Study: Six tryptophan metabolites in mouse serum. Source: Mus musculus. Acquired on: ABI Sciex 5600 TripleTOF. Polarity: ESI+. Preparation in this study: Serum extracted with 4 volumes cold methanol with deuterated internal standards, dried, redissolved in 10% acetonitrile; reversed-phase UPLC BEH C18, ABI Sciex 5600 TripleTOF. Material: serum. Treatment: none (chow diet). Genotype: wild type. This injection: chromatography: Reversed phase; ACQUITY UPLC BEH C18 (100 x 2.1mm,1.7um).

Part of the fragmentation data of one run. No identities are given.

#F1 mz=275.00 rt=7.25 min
strong (>30%): 121.0627 125.0619 129.0699 133.1036 257.1071
medium (5-30%): 67.0548

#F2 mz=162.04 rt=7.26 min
strong (>30%): 73.0285 116.0729
medium (5-30%): 70.0652

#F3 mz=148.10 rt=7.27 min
strong (>30%): 77.0345

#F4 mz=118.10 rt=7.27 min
strong (>30%): 58.0643 59.0726
medium (5-30%): 72.0789 116.0574

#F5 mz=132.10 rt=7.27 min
strong (>30%): 62.9369 86.0988 90.9002
medium (5-30%): 51.0212 77.0432

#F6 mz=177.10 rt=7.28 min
strong (>30%): 91.0544 121.0269 131.0694 149.0236
medium (5-30%): 65.0393 77.0401

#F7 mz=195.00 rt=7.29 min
strong (>30%): 55.0560 81.0647 177.0929
medium (5-30%): 91.0571 93.0678 107.0530 133.0972 149.0906 149.1009 151.0784

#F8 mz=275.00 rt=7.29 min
strong (>30%): 97.0658 125.0590 171.0595 239.0265
medium (5-30%): 111.0411 143.0688 153.0592 257.1412

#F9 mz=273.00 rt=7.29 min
strong (>30%): 123.0762 133.1053 144.0537 151.0818 151.1105 169.0818 183.0972 209.0469 255.1560 255.1746

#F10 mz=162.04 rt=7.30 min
strong (>30%): 73.0275
medium (5-30%): 70.0638 116.0678 133.0663

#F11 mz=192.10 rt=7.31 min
strong (>30%): 91.0524 192.1004

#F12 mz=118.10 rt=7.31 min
strong (>30%): 58.0650
medium (5-30%): 59.0729 72.9360

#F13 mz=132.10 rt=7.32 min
strong (>30%): 55.9366 62.9280 90.8963

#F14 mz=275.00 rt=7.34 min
strong (>30%): 85.0286 86.0294 216.1256 239.0303 257.0381 257.1275
medium (5-30%): 85.0387 125.0557 153.0559 239.1228

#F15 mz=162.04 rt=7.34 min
strong (>30%): 73.0272
medium (5-30%): 70.0649 98.9553 116.0671 144.0792

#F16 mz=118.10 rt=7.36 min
strong (>30%): 58.0651 72.9358
medium (5-30%): 55.9329 59.0731 71.9292 89.9381

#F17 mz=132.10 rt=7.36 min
strong (>30%): 55.9351 62.9277 71.9277 72.9374 73.9364 86.0921 90.9005 90.9343
medium (5-30%): 72.9247 88.0123

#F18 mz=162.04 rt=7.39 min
strong (>30%): 73.0280 116.0696
medium (5-30%): 70.0651 134.0664

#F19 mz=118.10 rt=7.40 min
strong (>30%): 58.0642 72.9370
medium (5-30%): 55.9338 57.8904 59.0726 71.9286 89.9382 91.0502
weak (<5%): 72.0811

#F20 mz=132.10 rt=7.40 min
strong (>30%): 71.9270 72.9354 73.9360 90.9038
medium (5-30%): 55.9332 56.9337 62.9287 113.9589

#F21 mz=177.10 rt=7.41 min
strong (>30%): 55.9326 149.0228
medium (5-30%): 93.0382 94.8915 105.0659 117.0686 121.0292 131.0902 133.0693 159.0782

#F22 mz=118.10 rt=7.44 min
strong (>30%): 58.0644 72.9366
medium (5-30%): 55.9335 59.0724 59.9303 71.9290 76.9311 89.9387

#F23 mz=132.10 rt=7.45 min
strong (>30%): 56.9365 62.9274 71.9281 72.9372 90.9041 90.9377 113.9606
medium (5-30%): 73.9393 77.0389 89.9459

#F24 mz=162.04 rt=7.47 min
strong (>30%): 73.0277 116.0691
medium (5-30%): 70.0665

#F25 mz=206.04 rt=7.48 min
strong (>30%): 160.1000

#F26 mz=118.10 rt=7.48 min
strong (>30%): 58.0647 72.9372
medium (5-30%): 55.9355 59.0721 71.9301 76.9303 89.9383

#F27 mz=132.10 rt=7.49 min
strong (>30%): 71.9316 72.9312 73.9375 90.9000
medium (5-30%): 62.9286 72.9390 86.0991 90.9088 90.9381 113.9664

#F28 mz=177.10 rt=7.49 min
strong (>30%): 72.9345 91.0560 115.0536 149.0255 159.0855
medium (5-30%): 56.9401 65.0392 98.9611 159.0143
weak (<5%): 149.1024

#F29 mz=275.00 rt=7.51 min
strong (>30%): 189.0358 217.0382 230.1175
medium (5-30%): 60.9852 79.0533 85.0284 96.0868 115.0487 124.9912 127.0308

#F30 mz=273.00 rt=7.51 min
strong (>30%): 95.0835 123.0799 169.0869 179.0305 179.1017 197.1129 255.1584
medium (5-30%): 69.0681 81.0674 151.0764
